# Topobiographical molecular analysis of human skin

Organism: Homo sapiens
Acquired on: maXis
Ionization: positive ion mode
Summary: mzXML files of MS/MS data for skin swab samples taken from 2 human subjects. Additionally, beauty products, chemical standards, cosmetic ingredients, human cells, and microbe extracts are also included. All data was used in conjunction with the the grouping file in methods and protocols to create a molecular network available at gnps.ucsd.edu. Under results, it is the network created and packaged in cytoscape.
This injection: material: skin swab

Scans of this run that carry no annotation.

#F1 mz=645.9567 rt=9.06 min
mass	214.1552	307.1927	334.1704	481.8831	627.4789	638.4431	641.9484	642.4544	644.1475	645.9546
abundance	18	19	17	17	28	20	24	18	22	100

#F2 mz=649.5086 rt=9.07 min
mass	173.1521	337.1017	637.9380	640.9971	642.6073	645.9442	646.4489	646.9564	647.4508	649.5033
abundance	7	15	6	16	7	16	22	8	13	100

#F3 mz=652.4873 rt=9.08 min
mass	117.0893	173.1538	337.1021	338.0999	640.9906	649.4360	649.5008	650.0035	650.5091	652.4787
abundance	17	13	14	10	13	10	100	69	83	52

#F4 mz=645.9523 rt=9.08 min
mass	173.1552	337.1044	484.7215	640.4395	640.9904	641.4861	641.9536	642.4478	642.4821	645.9578
abundance	21	18	18	28	48	17	27	18	18	100

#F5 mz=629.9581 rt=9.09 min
mass	115.1103	117.0902	173.1527	214.1552	231.1941	269.7205	626.9747	627.4756	627.9810	629.9536
abundance	64	36	100	33	52	44	90	61	38	44

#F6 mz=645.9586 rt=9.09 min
mass	115.1108	173.1508	291.2404	306.8551	365.1337	637.4338	640.9867	641.4926	642.4860	645.9515
abundance	13	19	9	9	11	13	21	11	15	100

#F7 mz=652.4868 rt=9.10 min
mass	173.1502	337.1044	629.9520	640.9870	641.4944	649.4321	649.5030	650.0050	650.5055	652.4812
abundance	11	18	8	18	7	9	100	84	51	32

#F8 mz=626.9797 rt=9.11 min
mass	115.1106	117.0891	173.1523	175.1313	214.1560	231.1936	233.1738	269.7186	298.7400	626.9772
abundance	31	18	41	16	17	33	17	24	16	100

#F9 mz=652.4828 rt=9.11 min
mass	117.0915	173.1535	337.1018	626.9714	640.9877	648.9404	649.5019	650.0047	650.5065	652.4823
abundance	10	14	29	10	13	10	100	86	54	15

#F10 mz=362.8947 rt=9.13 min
mass	123.9370	145.9589	163.0729	164.0746	192.9437	226.9495	318.8813	343.1480	347.2701	360.2013
abundance	33	34	100	59	87	39	30	33	40	39

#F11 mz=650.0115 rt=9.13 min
mass	173.1496	337.1017	338.1004	638.4396	640.9822	646.4471	646.9636	647.4531	648.4263	650.0068
abundance	13	26	23	10	10	14	16	16	37	100

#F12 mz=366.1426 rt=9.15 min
mass	95.0843	159.1171	198.8524	243.0972	244.1022	304.2201	336.9012
abundance	69	71	60	100	100	57	54

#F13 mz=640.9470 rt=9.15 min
mass	115.1104	173.1529	243.1729	629.4553	629.9539	630.4642	637.9669	638.4662	638.9688	640.9457
abundance	4	7	3	4	8	4	100	78	41	49

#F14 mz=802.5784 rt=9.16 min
mass	115.0772	173.1551	227.2001	228.2037	229.2033	481.8052	601.3909	798.6124	799.6227	802.5703
abundance	11	18	22	25	20	11	20	24	22	100

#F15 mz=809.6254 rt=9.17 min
mass	115.1139	135.1142	173.1508	181.9491	308.2315	493.2935	624.4833	806.6111	807.5731	809.6134
abundance	29	19	67	17	17	16	19	19	22	100

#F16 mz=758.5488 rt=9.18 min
mass	227.1992	228.2046	229.2066	365.1309	366.1386	558.3670	602.8447	754.5926	755.6053	758.5485
abundance	31	17	12	14	10	10	10	41	11	100

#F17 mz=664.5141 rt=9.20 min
mass	115.1104	173.1536	262.2281	283.2701	298.7423	655.9962	656.4988	656.9873	658.4714	664.5087
abundance	14	9	5	6	7	26	9	8	5	100

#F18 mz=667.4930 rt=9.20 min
mass	117.0917	173.1543	480.3846	655.9954	656.4938	657.0002	664.5101	665.0088	665.5145	667.4872
abundance	7	10	7	10	6	7	100	56	27	27

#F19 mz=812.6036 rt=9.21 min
mass	117.0890	173.1510	185.1359	188.1045	301.2148	413.9085	809.5255	809.6172	810.1157	810.6201
abundance	14	30	11	9	9	10	11	83	100	36

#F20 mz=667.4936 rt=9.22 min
mass	117.0884	173.1546	231.1943	655.9988	656.5040	659.4790	664.5095	665.0109	665.5117	667.4900
abundance	8	13	7	15	8	7	100	84	37	62

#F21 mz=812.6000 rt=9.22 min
mass	101.0994	117.0900	289.2283	407.3014	809.6143	809.6913	810.1185	810.3206	810.6158	812.5926
abundance	11	12	13	11	78	13	100	13	63	51

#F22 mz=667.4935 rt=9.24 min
mass	115.1120	173.1526	655.9940	656.4980	657.0015	658.4770	664.5092	665.0098	665.5127	667.4877
abundance	8	10	14	8	7	7	93	100	36	69

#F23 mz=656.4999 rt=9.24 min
mass	115.1109	173.1505	231.1949	269.7151	327.7637	356.7889	467.9465	598.4441	653.4756	656.4966
abundance	21	37	23	25	17	13	10	12	13	100

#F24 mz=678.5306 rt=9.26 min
mass	337.1067	338.1043	365.1327	366.1424	663.4478	666.9553	674.9738	675.4766	675.9754	678.5222
abundance	16	9	41	12	11	8	13	12	12	100

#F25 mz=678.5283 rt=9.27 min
mass	173.1513	337.1027	365.1328	366.1382	670.0052	670.5289	674.9727	675.4784	675.9721	678.5267
abundance	7	13	14	7	7	6	9	13	9	100

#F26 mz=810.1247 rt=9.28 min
mass	97.1024	108.0869	115.1117	117.0898	173.1511	174.1574	175.1311	195.1415	231.1926	337.1063
abundance	20	26	40	64	100	27	24	22	35	28

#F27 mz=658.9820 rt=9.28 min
mass	115.1100	117.0899	173.1520	231.1925	233.1736	289.2361	655.9964	656.4995	656.9999	658.9769
abundance	41	31	65	38	24	23	100	74	56	30

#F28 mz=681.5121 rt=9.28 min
mass	117.0915	173.1539	337.1106	365.1380	366.1430	677.9656	678.5247	679.0273	679.5304	681.5051
abundance	14	14	24	14	10	12	72	100	49	24

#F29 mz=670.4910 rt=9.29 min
mass	115.1110	173.1524	214.1535	243.1753	272.1953	666.9892	667.4880	667.9918	668.4841	670.4827
abundance	32	69	76	49	31	58	100	45	26	46

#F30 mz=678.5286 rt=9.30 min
mass	115.1117	117.0910	173.1511	337.1052	365.1332	366.1388	674.9743	675.4773	676.4786	678.5236
abundance	8	6	6	15	16	8	17	15	10	100

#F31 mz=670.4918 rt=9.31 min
mass	173.1526	185.1325	214.1534	231.1943	243.1747	272.1959	666.9871	667.4888	667.9922	670.4832
abundance	90	41	91	43	84	44	66	100	53	61

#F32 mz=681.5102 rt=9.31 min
mass	115.1114	157.1200	338.1068	365.1343	366.1367	677.9655	678.5238	679.0290	679.5226	681.5052
abundance	12	8	10	31	9	8	100	60	52	32

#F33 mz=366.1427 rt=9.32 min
mass	107.9671	121.1026	129.9864	208.9331	243.0973	244.0982	282.8065	366.1389
abundance	8	11	7	9	18	6	7	100

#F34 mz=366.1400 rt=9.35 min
mass	145.0357	229.0069	243.0930	259.9087	319.2862	366.1380
abundance	9	8	19	10	8	100

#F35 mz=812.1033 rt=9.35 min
mass	115.1110	117.0921	173.1524	175.1320	231.1952	801.0912	808.2917	809.6140	810.1124	812.0937
abundance	14	15	12	13	9	14	12	100	57	51

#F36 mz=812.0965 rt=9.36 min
mass	115.1109	117.0906	173.1515	233.1729	338.7326	801.5989	809.6141	810.1184	810.2863	812.0912
abundance	10	11	10	14	6	8	89	100	8	65

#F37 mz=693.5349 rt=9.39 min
mass	115.1073	173.1501	232.1952	302.2164	309.2760	313.1631	661.4904	685.0145	690.1953	693.5324
abundance	8	8	9	8	21	9	8	9	8	100

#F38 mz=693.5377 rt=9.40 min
mass	115.1111	117.0918	173.1550	309.2774	648.8940	685.5225	686.0121	686.0565	691.4446	693.5292
abundance	14	9	6	5	5	13	10	7	6	100

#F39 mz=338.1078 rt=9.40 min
mass	107.9669	287.7457	338.1073
abundance	20	21	100

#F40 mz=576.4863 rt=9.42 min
mass	107.9669	132.9943	205.0797	227.1985	228.2032	265.9661	359.2961	397.4665	574.3884	576.4838
abundance	6	7	6	100	19	7	7	6	9	14

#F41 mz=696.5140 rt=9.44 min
mass	115.1104	173.1514	231.1927	233.1760	685.0117	685.5153	693.5304	694.0320	694.5325	696.5104
abundance	9	14	7	4	8	7	100	90	51	57

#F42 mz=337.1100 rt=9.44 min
mass	107.0702	107.9658	268.9574	317.0978	335.2032
abundance	41	100	59	45	37

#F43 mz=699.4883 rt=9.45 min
mass	115.1095	173.1526	185.1321	687.9943	695.5294	696.0093	696.5096	697.0120	697.5140	699.4903
abundance	5	10	4	7	5	65	100	57	7	25

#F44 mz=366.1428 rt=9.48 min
mass	107.9694	151.0979	231.1358	243.0967	366.1396
abundance	10	17	9	17	100

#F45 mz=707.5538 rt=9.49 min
mass	173.1524	175.1317	365.1347	699.0351	699.5103	703.9966	704.4966	704.9988	705.4949	707.5448
abundance	9	7	19	12	7	32	25	19	14	100

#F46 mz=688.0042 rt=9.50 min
mass	117.0887	173.1527	175.1366	231.1944	233.1747	327.7619	685.0161	685.5145	686.0204	688.0080
abundance	20	53	16	26	23	17	56	100	30	35

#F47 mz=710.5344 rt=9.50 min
mass	117.0856	173.1514	365.1359	706.4653	706.9770	707.5450	707.9636	708.0439	708.5518	710.5247
abundance	10	10	32	12	20	100	8	94	29	27

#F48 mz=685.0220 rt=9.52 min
mass	115.1098	117.0886	173.1520	175.1300	231.1922	233.1766	270.2229	298.7394	328.2619	685.0126
abundance	25	19	55	21	52	22	20	25	19	100

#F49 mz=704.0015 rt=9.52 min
mass	117.0909	365.1326	699.4932	699.9977	700.4930	700.9934	701.4802	701.5256	702.1721	703.9995
abundance	14	34	12	17	21	21	11	18	10	100

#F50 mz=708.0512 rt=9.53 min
mass	115.1126	365.1353	366.1393	703.9963	704.4948	705.0065	705.5009	706.0050	706.4700	708.0491
abundance	9	19	9	9	16	11	18	9	18	100

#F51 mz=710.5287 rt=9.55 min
mass	173.1494	365.1392	366.1418	706.4631	706.9685	707.5463	708.0497	708.4967	708.5466	710.5266
abundance	12	39	13	15	19	86	100	18	63	47

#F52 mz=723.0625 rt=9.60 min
mass	115.1086	134.1040	175.1304	233.1732	386.3051	707.4384	714.5339	721.3212	721.4964	723.0587
abundance	40	16	16	22	14	16	19	21	24	100

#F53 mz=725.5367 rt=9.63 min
mass	115.1101	173.1531	233.1681	722.3231	722.5521	723.0560	723.4505	723.5515	723.6537	725.5300
abundance	11	22	13	11	100	85	12	68	13	82

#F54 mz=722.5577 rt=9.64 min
mass	115.1124	117.0887	173.1548	243.1707	429.2743	714.0364	714.5399	715.0360	716.5084	722.5519
abundance	7	13	10	3	3	8	3	3	4	100

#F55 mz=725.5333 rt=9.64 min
mass	115.1109	117.0889	173.1530	174.1491	298.7321	714.0267	722.5527	723.0548	723.5558	725.5290
abundance	16	12	20	8	10	8	100	88	59	70

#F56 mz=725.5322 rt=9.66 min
mass	115.1108	117.0901	173.1528	233.1747	714.0393	714.5369	722.5518	723.0520	723.5547	725.5305
abundance	5	5	13	4	6	10	100	89	47	55

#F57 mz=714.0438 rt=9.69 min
mass	115.1095	159.1378	173.1508	231.1946	243.1696	269.7248	289.2397	328.2653	710.5123	714.0386
abundance	63	20	37	47	20	18	22	19	18	100

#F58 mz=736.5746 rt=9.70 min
mass	285.0977	677.8917	703.3406	728.5500	733.0112	733.5245	733.8981	734.0230	734.5254	736.5649
abundance	9	9	8	9	14	28	8	20	17	100

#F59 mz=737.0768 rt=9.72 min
mass	115.1114	123.9390	173.1519	568.9484	728.5350	733.5314	734.0296	734.8038	735.4963	737.0671
abundance	17	13	38	11	15	16	18	12	34	100

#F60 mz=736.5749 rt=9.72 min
mass	115.1191	124.0807	155.0481	175.1312	214.1346	351.1757	733.0014	733.5154	734.0052	736.5681
abundance	9	7	8	7	7	7	13	43	10	100

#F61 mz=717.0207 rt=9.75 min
mass	115.1111	173.1515	214.1562	231.1955	269.7205	298.7432	714.0363	714.5408	715.0348	717.0133
abundance	42	73	18	35	20	23	100	96	27	21

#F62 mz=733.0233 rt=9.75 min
mass	115.1100	117.0588	173.1524	359.8622	564.7842	681.9985	728.0438	728.5107	729.0201	730.5299
abundance	73	28	32	32	30	32	41	38	100	58

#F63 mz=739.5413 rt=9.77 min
mass	115.1109	227.1955	728.2186	735.4805	735.9978	736.4912	736.5655	737.0682	737.5747	739.5436
abundance	10	15	10	28	13	19	80	100	46	39

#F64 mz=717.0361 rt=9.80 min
mass	117.0876	173.1521	231.1947	233.1742	269.7191	302.2199	443.8415	714.0409	714.5393	715.0424
abundance	30	50	39	39	33	18	18	44	100	41

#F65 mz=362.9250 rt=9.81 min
mass	90.9791	105.0318	106.0277	123.9370	163.0737	164.0822	203.1456	224.9304	226.9498	277.9161
abundance	22	19	23	20	100	36	20	21	60	22

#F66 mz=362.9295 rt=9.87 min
mass	105.0330	158.9644	163.0722	164.0828	226.9465	261.1664	316.8853	347.2821	347.3228	361.1917
abundance	47	37	100	70	79	47	47	49	56	53

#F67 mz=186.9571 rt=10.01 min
mass	96.9608	101.9626	105.9340	117.9344	118.9425	128.9489	145.9276	161.9430	163.9402	181.9496
abundance	26	18	29	37	30	20	65	18	100	40
